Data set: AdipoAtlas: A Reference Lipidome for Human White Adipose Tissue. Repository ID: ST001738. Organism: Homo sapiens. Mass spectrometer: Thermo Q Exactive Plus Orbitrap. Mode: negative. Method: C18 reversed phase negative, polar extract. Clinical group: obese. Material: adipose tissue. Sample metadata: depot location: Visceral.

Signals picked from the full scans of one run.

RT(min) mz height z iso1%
0.50 109.040 2.9e6 - -
0.50 159.067 1.4e6 - -
0.51 146.938 5.4e7 1 2
0.51 190.928 4.4e7 1 3
0.51 336.858 2.6e7 1 4
0.51 102.949 2.3e7 1 1
0.51 308.863 8.1e6 1 4
0.51 106.041 6.5e6 - -
0.51 482.788 3.5e6 1 10
0.51 334.863 3.4e6 - -
0.51 144.943 3.3e6 - -
0.51 131.036 2.8e6 - -
0.51 188.933 2.7e6 1 6
0.51 123.902 2.1e6 - -
0.51 408.788 1.8e6 - -
0.51 335.862 1.7e6 - -
0.51 262.858 1.6e6 - -
0.51 145.052 1.6e6 - -
0.51 114.936 1.5e6 - -
0.51 231.931 1.3e6 - -
0.51 100.953 1.3e6 - -
0.51 145.942 1.2e6 1 13
0.51 118.041 1.1e6 - -
0.51 306.868 1.0e6 - -
0.51 235.926 9.8e5 - -
0.52 554.718 2.0e6 1 16
0.53 178.978 5.4e6 1 3
0.53 206.972 3.2e6 1 5
0.53 184.007 2.2e6 1 7
0.53 326.830 1.3e6 1 4
0.53 307.856 9.9e5 - -
0.57 132.868 2.0e6 - -
0.64 132.868 2.1e6 - -
0.71 146.938 2.4e6 - -
0.86 116.928 1.0e6 - -
0.89 134.865 2.3e6 - -
0.91 112.985 2.0e7 - -
0.91 316.947 3.2e6 - -
0.92 102.957 2.4e6 - -
0.92 134.866 1.6e6 - -
0.93 112.985 3.7e7 - -
0.94 112.985 4.7e7 - -
0.94 132.868 3.8e6 - -
0.94 136.863 1.0e6 - -
0.95 134.865 2.0e6 - -
0.96 112.985 5.8e7 1 0
0.96 296.890 1.3e6 1 4
0.97 102.957 7.0e6 1 2
0.97 306.919 5.8e6 1 4
0.97 238.931 5.3e6 1 3
0.97 374.906 3.6e6 1 6
0.97 510.881 2.5e6 1 9
0.97 578.868 2.0e6 1 9
0.97 129.975 2.0e6 - -
0.97 646.856 1.0e6 1 11
0.97 170.944 1.0e6 - -
0.98 112.985 6.4e7 1 0
0.98 248.960 2.2e7 1 5
0.98 384.935 1.0e7 1 7
0.98 452.922 8.2e6 1 8
0.98 588.897 3.7e6 1 11
0.98 442.893 3.2e6 1 7
0.98 113.989 1.5e6 - -
0.98 156.963 1.1e6 - -
0.98 316.947 1.8e7 1 6
0.98 180.973 8.4e6 - -
0.98 520.909 5.6e6 1 10
0.98 656.884 1.7e6 1 11
0.98 109.006 1.5e6 1 3
0.98 135.031 1.0e6 1 7
1.02 112.985 4.7e7 - -
1.03 157.012 1.2e6 1 5
1.04 112.985 3.3e7 - -
1.08 173.082 1.2e6 - -
1.09 112.985 2.2e7 - -
1.13 158.975 1.1e6 - -
1.13 115.920 1.0e6 - -
1.28 145.087 1.8e6 1 8
1.33 116.928 1.7e6 - -
1.33 242.176 1.4e6 1 14
1.36 116.928 1.8e6 - -
1.38 203.065 3.8e6 1 12
1.47 116.928 1.9e6 - -
1.47 115.921 1.2e6 - -
1.54 116.928 1.9e6 - -
1.60 221.082 1.4e6 - -
1.61 116.928 1.8e6 - -
1.62 178.978 2.8e6 1 3
1.63 206.972 1.4e6 1 5
1.84 116.928 1.7e6 - -
1.86 116.928 1.7e6 - -
2.04 116.928 1.4e6 - -
2.07 132.868 9.9e5 - -
2.09 178.978 2.1e6 - -
2.19 293.176 1.4e7 1 18
2.19 361.163 1.0e6 1 19
2.24 178.978 2.0e6 - -
2.26 116.928 1.3e6 - -
2.32 239.129 1.4e6 1 14
2.39 178.978 2.2e6 - -
2.39 206.972 1.3e6 - -
2.39 132.868 1.1e6 - -
2.49 132.868 1.1e6 - -
2.50 206.972 1.2e6 - -
2.51 178.978 2.1e6 - -
2.51 132.868 1.2e6 - -
2.60 116.928 1.0e6 - -
2.64 112.985 1.2e6 - -
2.73 132.868 1.2e6 - -
2.74 112.985 1.2e6 - -
2.80 178.978 2.0e6 - -
2.80 112.985 1.3e6 - -
2.87 132.868 1.3e6 - -
2.88 265.148 5.6e6 1 12
2.99 112.985 1.4e6 - -
3.01 178.978 1.8e6 - -
3.02 112.985 1.4e6 - -
3.07 112.985 1.4e6 - -
3.09 132.868 1.2e6 - -
3.15 132.868 1.2e6 - -
3.16 178.978 1.8e6 - -
3.31 132.868 1.2e6 - -
3.47 132.868 1.2e6 - -
3.55 132.868 1.3e6 - -
3.55 233.154 1.1e6 1 15
3.60 311.169 1.3e6 1 18
3.60 132.868 1.1e6 - -
3.67 112.985 1.6e6 - -
3.68 132.868 1.3e6 - -
3.70 309.174 1.2e6 - -
3.73 132.868 1.4e6 - -
3.94 206.972 9.9e5 - -
3.95 178.978 1.6e6 - -
4.08 132.868 1.3e6 - -
4.30 132.868 1.3e6 - -
4.36 132.868 1.3e6 - -
4.36 178.978 1.4e6 - -
4.40 132.868 1.4e6 - -
4.43 325.184 1.5e6 1 18
4.52 132.868 1.4e6 - -
4.52 178.978 1.4e6 - -
4.59 293.179 1.6e6 1 14
4.68 132.868 1.4e6 - -
4.80 132.868 1.4e6 - -
4.82 112.985 2.0e6 - -
5.06 178.978 1.3e6 - -
5.07 132.868 1.5e6 - -
5.07 212.075 1.5e6 - -
5.10 132.868 1.4e6 - -
5.16 132.868 1.4e6 - -
5.24 132.868 1.5e6 - -
5.27 112.985 2.1e6 - -
5.32 339.200 9.7e5 1 21
5.32 178.978 1.1e6 - -
5.43 132.868 1.5e6 - -
5.48 112.985 2.1e6 - -
5.48 132.868 1.6e6 - -
5.50 132.868 1.4e6 - -
5.51 212.075 1.4e6 - -
5.68 112.985 2.0e6 - -
5.70 112.985 2.2e6 - -
5.76 132.868 1.6e6 - -
5.83 178.978 1.0e6 - -
5.86 112.985 2.2e6 - -
5.90 212.075 1.4e6 - -
5.96 132.868 1.5e6 - -
5.98 112.985 2.2e6 - -
6.10 132.868 1.7e6 - -
6.13 132.868 1.6e6 - -
6.15 112.985 2.2e6 - -
6.18 178.978 1.1e6 - -
6.29 540.330 2.5e6 1 27
6.46 212.075 1.5e6 - -
6.49 178.978 1.1e6 - -
6.57 212.075 1.6e6 - -
6.58 178.978 1.1e6 - -
6.59 573.390 4.0e6 - -
6.62 574.393 1.1e6 1 17
6.79 132.868 1.8e6 - -
6.80 112.985 2.4e6 - -
6.80 132.868 1.8e6 - -
6.87 132.868 1.8e6 - -
6.91 112.985 2.4e6 - -
6.91 212.075 1.4e6 - -
6.94 112.986 2.4e6 - -
7.02 112.985 2.4e6 - -
7.02 132.868 1.8e6 - -
7.04 212.075 1.4e6 - -
7.11 112.985 2.4e6 - -
7.13 132.868 1.8e6 - -
7.17 132.868 1.8e6 - -
7.20 132.868 1.9e6 - -
7.23 212.075 1.4e6 - -
7.27 112.985 2.5e6 - -
7.28 212.075 1.5e6 - -
7.32 132.868 1.8e6 - -
7.37 242.943 1.2e6 - -
7.46 212.075 1.5e6 - -
7.47 112.986 2.4e6 - -
7.49 242.943 1.2e6 - -
7.49 132.868 1.9e6 - -
7.56 112.986 2.5e6 - -
7.58 132.868 2.0e6 - -
7.59 112.985 2.6e6 - -
7.62 212.075 1.4e6 - -
7.64 132.868 1.8e6 - -
7.69 112.985 2.7e6 - -
7.70 132.868 2.0e6 - -
7.77 132.868 1.9e6 - -
7.77 212.075 1.5e6 - -
7.81 132.868 2.0e6 - -
7.88 327.233 1.1e6 1 24
7.92 112.985 2.7e6 - -
7.97 132.868 2.0e6 - -
8.07 132.868 2.0e6 - -
8.07 134.865 1.2e6 - -
8.10 112.985 2.7e6 - -
8.12 112.985 2.6e6 - -
8.13 132.868 2.1e6 - -
8.18 132.868 2.1e6 - -
8.20 112.985 2.6e6 - -
8.20 212.075 1.5e6 - -
8.22 303.233 2.1e6 - -
8.23 112.985 2.7e6 - -
8.26 132.868 2.1e6 - -
8.27 303.233 3.0e6 1 23
8.44 112.985 2.8e6 - -
8.45 112.986 2.7e6 - -
8.51 134.865 1.2e6 - -
8.52 158.975 9.9e5 - -
8.56 212.075 1.5e6 - -
8.58 134.865 1.3e6 - -
8.58 279.233 1.3e6 1 18
8.58 158.975 1.1e6 - -
8.61 112.985 2.5e6 - -
8.65 112.985 2.5e6 - -
8.67 134.865 1.2e6 - -
8.69 132.868 2.0e6 - -
8.70 134.865 1.2e6 - -
8.87 132.868 2.2e6 - -
8.87 134.865 1.2e6 - -
8.90 112.985 2.9e6 - -
8.92 134.865 1.3e6 - -
8.96 134.865 1.1e6 - -
8.97 112.985 2.8e6 - -
9.06 132.868 2.1e6 - -
9.12 132.868 2.1e6 - -
9.15 112.985 2.8e6 - -
9.17 134.865 1.0e6 - -
9.26 112.985 3.0e6 - -
9.26 441.203 2.8e6 1 25
9.28 134.865 1.0e6 - -
9.30 112.985 3.0e6 - -
9.31 212.075 1.5e6 - -
9.31 134.865 1.1e6 - -
9.32 132.868 2.3e6 - -
9.35 426.359 7.3e6 1 28
9.35 112.985 3.0e6 - -
9.35 416.330 2.4e6 1 23
9.35 134.865 1.1e6 - -
9.41 112.985 2.9e6 - -
9.42 134.865 1.1e6 - -
9.47 132.868 2.3e6 - -
9.51 242.943 1.3e6 - -
9.54 212.075 1.5e6 - -
9.54 134.865 1.1e6 - -
9.56 112.985 3.0e6 - -
9.58 132.868 2.2e6 - -
9.63 134.865 9.9e5 - -
9.68 112.985 3.0e6 - -
9.69 134.865 1.1e6 - -
9.72 132.868 2.2e6 - -
9.79 132.868 2.1e6 - -
9.82 132.868 2.3e6 - -
9.82 134.865 1.2e6 - -
9.84 407.316 9.9e5 1 24
9.85 112.985 2.8e6 - -
9.86 112.985 2.7e6 - -
9.99 132.868 2.3e6 - -
10.05 174.956 3.4e6 - -
10.06 212.075 1.6e6 - -
10.07 112.985 2.9e6 - -
10.13 112.985 3.5e6 - -
10.14 488.395 4.0e7 1 30
10.14 478.366 1.1e7 1 29
10.14 174.956 3.9e6 - -
10.14 505.385 3.2e6 1 29
10.14 442.390 2.6e6 1 28
10.14 134.865 1.5e6 - -
10.20 281.248 4.5e6 1 19
10.22 132.868 2.6e6 - -
10.22 158.975 1.5e6 - -
10.24 112.985 3.4e6 - -
10.25 134.865 1.3e6 - -
10.37 212.075 1.6e6 - -
10.37 134.865 1.6e6 - -
10.40 132.868 2.4e6 - -
10.45 112.985 3.1e6 - -
10.48 112.985 3.2e6 - -
10.51 132.868 2.3e6 - -
10.57 134.865 1.3e6 - -
10.62 134.865 1.3e6 - -
10.63 112.985 3.2e6 - -
10.64 132.868 2.2e6 - -
10.71 112.985 3.2e6 - -
10.75 132.868 2.4e6 - -
10.80 112.985 3.2e6 - -
10.81 132.868 2.6e6 - -
10.83 112.985 3.2e6 - -
10.85 134.865 1.2e6 - -
10.96 132.868 2.5e6 - -
11.07 112.985 3.3e6 - -
11.08 316.948 1.2e6 - -
11.14 112.985 3.3e6 - -
11.16 134.865 1.1e6 - -
11.18 132.868 2.2e6 - -
11.20 112.985 3.2e6 - -
11.22 134.865 1.1e6 - -
11.28 316.948 1.2e6 - -
11.30 112.985 3.1e6 - -
11.30 134.865 1.2e6 - -
11.34 134.865 1.2e6 - -
11.35 132.868 2.4e6 - -
11.36 112.985 3.2e6 - -
11.38 112.985 3.3e6 - -
11.40 316.948 1.2e6 - -
11.52 112.985 3.4e6 - -
11.54 132.868 2.4e6 - -
11.61 316.948 1.2e6 - -
11.72 132.868 2.4e6 - -
11.76 378.918 1.1e6 1 8
11.79 112.985 3.5e6 - -
11.81 134.865 1.4e6 - -
11.84 134.865 1.4e6 - -
11.85 472.400 1.9e7 1 30
11.85 462.372 4.1e6 1 27
11.88 242.943 1.4e6 - -
11.89 112.985 3.6e6 - -
11.90 134.865 1.3e6 - -
11.93 132.868 2.6e6 - -
11.94 316.947 1.3e6 - -
11.96 112.985 3.5e6 - -
12.00 132.868 2.7e6 - -
12.06 112.985 3.3e6 - -
12.09 112.985 3.4e6 - -
12.11 112.985 3.4e6 - -
12.11 132.868 2.7e6 - -
12.17 134.865 2.7e6 - -
12.27 134.865 3.0e6 - -
12.28 132.868 3.1e6 - -
12.31 132.868 2.7e6 - -
12.42 134.865 1.7e6 - -
12.44 174.956 3.2e6 - -
12.44 132.868 2.7e6 - -
12.46 112.985 3.3e6 - -
12.49 316.948 1.2e6 - -
12.54 112.985 3.5e6 - -
12.61 112.985 3.6e6 - -
12.68 132.868 2.5e6 - -
12.73 112.985 3.4e6 - -
12.74 112.985 3.5e6 - -
12.87 112.985 3.0e6 - -
12.90 850.553 3.0e6 1 47
12.90 691.503 2.4e6 1 41
12.99 132.868 2.5e6 - -
13.00 112.985 3.2e6 - -
13.06 112.985 3.4e6 - -
13.06 132.868 2.6e6 - -
13.06 134.865 1.5e6 - -
13.15 112.985 3.5e6 - -
13.17 316.948 1.3e6 - -
13.26 132.868 2.7e6 - -
13.31 688.500 7.0e6 1 43
13.31 678.471 1.4e6 1 42
13.31 756.487 1.3e6 1 46
13.36 132.868 2.8e6 - -
13.43 316.948 1.3e6 - -
13.47 112.985 3.6e6 - -
13.50 316.948 1.4e6 - -
13.57 132.868 2.7e6 - -
13.60 112.985 3.7e6 - -
13.68 316.948 1.5e6 - -
13.70 132.868 2.7e6 - -
13.72 112.985 3.7e6 - -
13.79 132.868 2.7e6 - -
13.84 112.985 3.8e6 - -
13.85 248.960 1.9e6 - -
13.88 132.868 2.7e6 - -
13.88 316.948 1.5e6 - -
13.93 134.865 1.3e6 - -
13.96 378.918 1.1e6 - -
13.98 112.985 3.8e6 - -
13.98 316.948 1.5e6 - -
14.01 316.948 1.4e6 - -
14.07 134.865 1.5e6 - -
14.12 112.985 3.8e6 - -
14.13 316.948 1.5e6 - -
14.20 132.868 2.7e6 - -
14.26 112.985 3.8e6 - -
14.26 134.865 1.3e6 - -
